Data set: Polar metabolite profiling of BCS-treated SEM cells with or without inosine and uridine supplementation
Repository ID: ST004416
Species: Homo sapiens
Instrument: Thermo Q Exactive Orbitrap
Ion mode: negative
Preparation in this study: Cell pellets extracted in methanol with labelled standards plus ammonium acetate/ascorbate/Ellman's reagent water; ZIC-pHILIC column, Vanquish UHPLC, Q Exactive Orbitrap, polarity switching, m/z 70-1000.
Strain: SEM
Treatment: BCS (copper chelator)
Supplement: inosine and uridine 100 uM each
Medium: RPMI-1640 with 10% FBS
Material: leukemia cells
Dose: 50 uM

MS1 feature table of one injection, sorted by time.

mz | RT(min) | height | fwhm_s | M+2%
112.939 | 14.23 | 3.7e4 | 20 | -
261.025 | 14.23 | 3.4e4 | 32 | -
252.966 | 14.23 | 3.0e4 | 13 | -
415.052 | 14.23 | 2.3e4 | 5 | -
117.930 | 14.25 | 6.2e4 | 43 | -
371.975 | 14.25 | 3.2e4 | 76 | -
197.978 | 14.25 | 3.0e4 | 11 | -
135.058 | 14.25 | 2.8e4 | 7 | -
130.052 | 14.25 | 2.4e4 | 28 | -
243.180 | 14.25 | 2.3e4 | 10 | -
228.161 | 14.25 | 2.1e4 | 14 | -
254.982 | 14.27 | 9.4e5 | 16 | 5
149.010 | 14.27 | 7.2e4 | 14 | -
270.976 | 14.27 | 3.6e4 | 19 | -
269.212 | 14.27 | 2.4e4 | 16 | -
163.016 | 14.27 | 2.2e4 | 17 | -
114.935 | 14.29 | 3.2e4 | 57 | -
190.984 | 14.29 | 3.2e4 | 8 | -
221.083 | 14.29 | 3.0e4 | 51 | -
126.906 | 14.29 | 2.2e4 | 39 | -
188.021 | 14.31 | 2.9e4 | 36 | -
609.097 | 14.31 | 2.6e4 | 19 | -
171.031 | 14.31 | 2.3e4 | 13 | -
317.015 | 14.31 | 2.1e4 | 7 | -
431.046 | 14.31 | 2.1e4 | 14 | -
119.000 | 14.33 | 2.9e5 | 16 | -
196.904 | 14.33 | 4.1e4 | 54 | -
123.058 | 14.33 | 2.7e4 | 36 | -
274.880 | 14.33 | 2.6e4 | 17 | -
90.028 | 14.33 | 2.0e4 | 14 | -
273.883 | 14.35 | 4.5e4 | 56 | -
219.042 | 14.35 | 3.0e4 | 25 | -
215.014 | 14.35 | 2.6e4 | 46 | -
150.003 | 14.35 | 2.4e4 | 12 | -
194.907 | 14.37 | 8.1e5 | 160 | -
127.041 | 14.37 | 2.7e4 | 33 | -
182.994 | 14.37 | 2.6e4 | 7 | -
272.883 | 14.39 | 2.0e5 | 62 | -
173.083 | 14.39 | 2.8e4 | 50 | -
395.173 | 14.39 | 2.3e4 | 10 | -
330.980 | 14.39 | 2.2e4 | 17 | -
373.042 | 14.41 | 1.4e5 | 14 | -
210.034 | 14.41 | 2.7e4 | 34 | -
264.899 | 14.41 | 2.4e4 | 6 | -
385.041 | 14.41 | 2.2e4 | 18 | -
507.063 | 14.43 | 7.9e4 | 30 | -
419.047 | 14.43 | 3.3e4 | 18 | -
151.041 | 14.43 | 2.9e4 | 48 | -
217.977 | 14.43 | 2.9e4 | 64 | -
237.004 | 14.43 | 2.2e4 | 6 | -
127.078 | 14.43 | 2.1e4 | 10 | -
195.907 | 14.45 | 1.4e5 | 63 | -
175.087 | 14.45 | 3.0e4 | 30 | -
360.888 | 14.45 | 2.2e4 | 28 | -
80.965 | 14.47 | 8.1e5 | 25 | -
108.005 | 14.47 | 3.9e4 | 115 | -
428.933 | 14.47 | 3.3e4 | 19 | -
244.987 | 14.47 | 2.8e4 | 14 | -
134.917 | 14.47 | 2.6e4 | 37 | -
503.981 | 14.47 | 2.4e4 | 16 | -
165.032 | 14.47 | 2.4e4 | 13 | -
313.020 | 14.49 | 3.6e4 | 23 | -
174.964 | 14.49 | 3.0e4 | 71 | -
192.031 | 14.49 | 2.2e4 | 17 | -
468.959 | 14.51 | 2.3e4 | 34 | -
286.912 | 14.51 | 2.2e4 | 15 | -
160.026 | 14.51 | 2.1e4 | 12 | -
276.932 | 14.53 | 3.5e4 | 176 | -
168.083 | 14.53 | 2.5e4 | 22 | -
225.005 | 14.53 | 2.1e4 | 24 | -
222.041 | 14.53 | 2.0e4 | 11 | -
273.942 | 14.55 | 4.3e4 | 62 | -
217.036 | 14.55 | 2.6e4 | 42 | -
403.052 | 14.55 | 2.2e4 | 13 | -
164.029 | 14.55 | 1.9e4 | 12 | -
381.970 | 14.57 | 1.0e5 | 23 | -
356.026 | 14.57 | 8.0e4 | 16 | -
417.067 | 14.57 | 5.7e4 | 77 | -
164.985 | 14.57 | 3.2e4 | 72 | -
433.062 | 14.57 | 2.4e4 | 16 | -
274.880 | 14.57 | 2.1e4 | 18 | -
96.970 | 14.59 | 3.7e5 | 24 | -
137.045 | 14.59 | 3.0e4 | 7 | -
155.073 | 14.59 | 2.7e4 | 16 | -
102.020 | 14.59 | 2.2e4 | 18 | -
533.078 | 14.59 | 2.0e4 | 13 | -
178.052 | 14.59 | 2.0e4 | 10 | -
192.912 | 14.61 | 5.0e4 | 54 | -
206.047 | 14.61 | 2.9e4 | 84 | -
442.962 | 14.61 | 2.7e4 | 30 | -
391.982 | 14.61 | 2.5e4 | 17 | -
222.983 | 14.61 | 2.5e4 | 43 | -
155.990 | 14.61 | 2.4e4 | 7 | -
269.212 | 14.61 | 2.3e4 | 15 | -
111.030 | 14.61 | 2.2e4 | 23 | -
477.052 | 14.61 | 2.0e4 | 15 | -
394.986 | 14.63 | 5.6e4 | 27 | -
317.015 | 14.65 | 3.4e4 | 19 | -
242.961 | 14.65 | 3.1e4 | 101 | -
239.140 | 14.65 | 2.9e4 | 100 | -
